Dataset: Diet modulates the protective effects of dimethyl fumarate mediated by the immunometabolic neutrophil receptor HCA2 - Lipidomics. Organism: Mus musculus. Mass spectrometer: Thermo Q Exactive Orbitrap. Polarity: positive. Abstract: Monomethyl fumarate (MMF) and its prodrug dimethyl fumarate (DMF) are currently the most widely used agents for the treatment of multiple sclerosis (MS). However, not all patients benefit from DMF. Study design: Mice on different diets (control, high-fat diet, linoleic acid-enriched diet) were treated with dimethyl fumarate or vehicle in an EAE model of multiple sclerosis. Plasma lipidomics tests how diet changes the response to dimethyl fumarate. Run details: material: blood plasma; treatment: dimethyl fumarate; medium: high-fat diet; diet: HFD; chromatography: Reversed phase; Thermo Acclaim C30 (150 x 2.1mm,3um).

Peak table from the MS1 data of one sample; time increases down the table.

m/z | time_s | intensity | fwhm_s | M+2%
1028.577 | 784 | 4.1e5 | 14 | -
1150.536 | 784 | 4.1e5 | 11 | -
891.606 | 784 | 3.6e5 | 14 | -
936.545 | 784 | 3.4e5 | 15 | -
984.706 | 787 | 2.8e6 | 14 | 21
886.629 | 787 | 2.0e6 | 22 | 16
1479.136 | 787 | 1.1e6 | 12 | 51
803.664 | 787 | 4.9e5 | 16 | -
954.617 | 787 | 4.6e5 | 16 | -
665.513 | 787 | 3.7e5 | 9 | -
876.573 | 787 | 3.0e5 | 46 | -
757.592 | 787 | 2.9e5 | 12 | -
963.566 | 787 | 2.2e5 | 21 | -
1482.906 | 790 | 1.6e6 | 16 | 64
686.574 | 790 | 1.2e6 | 16 | -
1504.887 | 790 | 1.1e6 | 13 | 48
1499.932 | 790 | 8.5e5 | 16 | 65
1189.793 | 790 | 7.5e5 | 12 | -
669.545 | 790 | 5.0e5 | 12 | -
1167.811 | 790 | 4.9e5 | 13 | -
764.642 | 790 | 4.3e5 | 12 | -
651.537 | 790 | 3.0e5 | 12 | -
1006.690 | 790 | 2.8e5 | 12 | -
730.576 | 793 | 6.7e6 | 16 | 10
691.528 | 793 | 2.9e6 | 16 | 13
589.556 | 793 | 2.7e6 | 16 | 11
929.734 | 793 | 1.0e6 | 13 | -
774.541 | 793 | 7.4e5 | 12 | -
734.606 | 793 | 6.4e5 | 34 | -
1566.180 | 793 | 3.6e5 | 10 | -
663.574 | 793 | 2.9e5 | 21 | -
871.639 | 793 | 2.3e5 | 12 | -
1540.164 | 793 | 2.3e5 | 13 | -
910.514 | 793 | 2.2e5 | 16 | -
885.581 | 793 | 1.9e5 | 25 | -
860.615 | 796 | 9.5e6 | 15 | 19
778.577 | 796 | 7.4e6 | 15 | 16
844.619 | 796 | 4.3e6 | 15 | -
778.619 | 796 | 3.7e6 | 15 | -
1398.149 | 796 | 3.5e6 | 12 | 41
904.602 | 796 | 3.2e6 | 18 | 17
698.256 | 796 | 2.7e6 | 12 | 45
875.624 | 796 | 2.2e6 | 18 | 17
1395.188 | 796 | 1.8e6 | 13 | -
800.558 | 796 | 1.5e6 | 15 | -
738.625 | 796 | 1.5e6 | 12 | -
1424.166 | 796 | 1.5e6 | 15 | 55
928.602 | 796 | 1.4e6 | 18 | 28
752.558 | 796 | 1.3e6 | 16 | -
756.636 | 796 | 9.6e5 | 15 | -
1010.722 | 796 | 9.6e5 | 12 | 20
943.612 | 796 | 8.0e5 | 18 | -
1421.205 | 796 | 7.0e5 | 10 | -
852.586 | 796 | 6.3e5 | 10 | -
972.591 | 796 | 6.1e5 | 21 | -
1448.166 | 796 | 5.7e5 | 13 | -
576.572 | 796 | 5.5e5 | 13 | -
637.557 | 796 | 5.3e5 | 15 | -
804.554 | 796 | 4.9e5 | 32 | -
859.604 | 796 | 4.9e5 | 27 | -
969.715 | 796 | 3.3e5 | 13 | -
912.607 | 796 | 3.2e5 | 23 | -
921.594 | 796 | 3.1e5 | 18 | -
890.527 | 796 | 3.1e5 | 13 | -
1032.706 | 796 | 2.9e5 | 15 | -
958.516 | 796 | 2.6e5 | 13 | -
842.528 | 796 | 2.4e5 | 15 | -
756.556 | 796 | 2.4e5 | 60 | -
889.640 | 796 | 2.4e5 | 15 | -
1573.267 | 796 | 2.0e5 | 12 | -
1147.575 | 796 | 1.7e5 | 22 | -
605.585 | 800 | 6.3e6 | 13 | -
609.535 | 800 | 3.7e6 | 16 | -
1197.086 | 800 | 2.0e6 | 10 | -
626.514 | 800 | 1.9e6 | 13 | -
569.542 | 800 | 8.7e5 | 13 | -
346.333 | 800 | 7.3e5 | 13 | -
678.528 | 800 | 7.0e5 | 10 | -
1011.599 | 800 | 5.2e5 | 18 | -
604.579 | 800 | 4.6e5 | 10 | -
760.623 | 800 | 4.4e5 | 18 | -
1079.586 | 800 | 3.7e5 | 18 | -
781.558 | 800 | 2.5e5 | 62 | -
830.569 | 800 | 2.4e5 | 28 | -
996.592 | 800 | 2.1e5 | 20 | -
798.638 | 803 | 2.6e6 | 22 | 9
780.629 | 803 | 2.0e6 | 22 | -
746.571 | 803 | 1.6e6 | 18 | 14
605.552 | 803 | 8.1e5 | 13 | -
900.685 | 803 | 5.6e5 | 18 | -
837.683 | 803 | 4.8e5 | 18 | -
768.554 | 803 | 3.6e5 | 14 | -
824.651 | 805 | 4.7e6 | 31 | 12
667.529 | 805 | 1.4e6 | 23 | 10
890.666 | 805 | 1.3e6 | 19 | 18
1470.908 | 805 | 8.1e5 | 13 | 37
1492.889 | 805 | 5.1e5 | 13 | 43
1487.933 | 805 | 3.5e5 | 22 | -
662.574 | 805 | 3.4e5 | 28 | -
792.592 | 805 | 2.8e5 | 14 | -
